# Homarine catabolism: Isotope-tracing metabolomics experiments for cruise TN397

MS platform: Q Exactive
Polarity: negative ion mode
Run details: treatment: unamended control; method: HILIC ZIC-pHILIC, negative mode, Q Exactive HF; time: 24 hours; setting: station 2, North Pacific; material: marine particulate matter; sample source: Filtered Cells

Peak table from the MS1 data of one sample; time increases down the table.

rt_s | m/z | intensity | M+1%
851 | 148.062 | 8.0e4 | -
851 | 201.089 | 6.2e4 | -
851 | 217.073 | 5.7e4 | -
851 | 109.051 | 5.3e4 | -
851 | 172.051 | 4.7e4 | -
852 | 84.019 | 1.9e5 | -
852 | 108.044 | 6.7e4 | -
852 | 255.100 | 5.7e4 | -
852 | 153.030 | 4.8e4 | -
854 | 61.001 | 1.9e5 | -
854 | 156.942 | 9.4e4 | -
854 | 205.035 | 7.5e4 | -
854 | 203.057 | 5.1e4 | -
855 | 180.958 | 7.1e4 | -
856 | 90.009 | 5.8e5 | -
856 | 138.066 | 3.5e5 | -
856 | 173.083 | 2.1e5 | -
856 | 104.024 | 1.8e5 | -
856 | 117.020 | 1.6e5 | -
856 | 76.990 | 1.5e5 | -
856 | 174.078 | 1.2e5 | -
856 | 107.037 | 1.2e5 | -
856 | 158.055 | 6.9e4 | -
856 | 112.051 | 6.7e4 | -
856 | 211.074 | 6.3e4 | -
856 | 230.105 | 6.2e4 | -
856 | 119.043 | 5.3e4 | -
856 | 134.054 | 4.7e4 | -
857 | 362.052 | 4.7e4 | -
857 | 96.984 | 4.7e4 | -
858 | 93.000 | 5.2e4 | -
860 | 123.067 | 6.3e4 | -
860 | 103.998 | 5.1e4 | -
860 | 150.959 | 4.8e4 | -
861 | 61.006 | 5.3e4 | -
862 | 168.981 | 2.7e5 | -
862 | 92.049 | 1.4e5 | -
862 | 214.080 | 8.4e4 | -
862 | 176.057 | 6.3e4 | -
862 | 137.071 | 5.7e4 | -
862 | 80.011 | 5.1e4 | -
862 | 149.008 | 4.7e4 | -
863 | 259.023 | 8.4e4 | -
863 | 122.071 | 8.3e4 | -
863 | 112.014 | 7.0e4 | -
863 | 183.951 | 5.5e4 | -
864 | 61.027 | 1.0e5 | -
864 | 206.952 | 9.0e4 | -
864 | 200.986 | 7.1e4 | -
864 | 199.073 | 6.9e4 | -
864 | 103.029 | 5.5e4 | -
865 | 100.985 | 1.2e5 | -
866 | 95.979 | 2.0e5 | -
866 | 223.046 | 1.4e5 | -
866 | 218.105 | 5.5e4 | -
866 | 139.062 | 5.1e4 | -
867 | 157.011 | 5.6e4 | -
868 | 132.983 | 2.4e5 | -
868 | 114.019 | 1.9e5 | -
868 | 140.965 | 1.6e5 | -
868 | 76.990 | 1.3e5 | -
868 | 133.984 | 7.4e4 | -
868 | 241.085 | 5.6e4 | -
868 | 123.038 | 5.5e4 | -
868 | 131.043 | 4.8e4 | -
868 | 205.160 | 4.8e4 | -
869 | 150.067 | 5.5e5 | -
869 | 111.019 | 2.9e5 | -
869 | 189.078 | 2.8e5 | -
869 | 137.035 | 2.4e5 | -
869 | 148.961 | 2.3e5 | -
869 | 198.078 | 1.8e5 | -
869 | 173.046 | 1.7e5 | -
869 | 201.078 | 1.6e5 | -
869 | 151.062 | 1.1e5 | -
869 | 200.057 | 7.4e4 | -
869 | 176.046 | 6.7e4 | -
869 | 211.074 | 6.3e4 | -
869 | 164.057 | 5.8e4 | -
869 | 141.066 | 5.4e4 | -
869 | 182.047 | 5.3e4 | -
869 | 218.068 | 5.2e4 | -
869 | 134.054 | 5.1e4 | -
869 | 232.084 | 4.8e4 | -
869 | 159.067 | 4.7e5 | 9
869 | 190.073 | 1.6e5 | -
869 | 161.083 | 1.4e5 | -
869 | 96.008 | 1.4e5 | -
869 | 135.067 | 1.3e5 | -
869 | 87.019 | 9.9e4 | -
869 | 119.035 | 6.8e4 | -
869 | 149.035 | 6.0e4 | -
869 | 207.088 | 4.9e4 | -
870 | 96.959 | 5.8e5 | -
870 | 171.067 | 4.9e5 | 13
870 | 116.024 | 2.7e5 | -
870 | 119.024 | 2.6e5 | -
870 | 96.056 | 2.6e5 | -
870 | 94.029 | 2.0e5 | -
870 | 166.062 | 1.6e5 | -
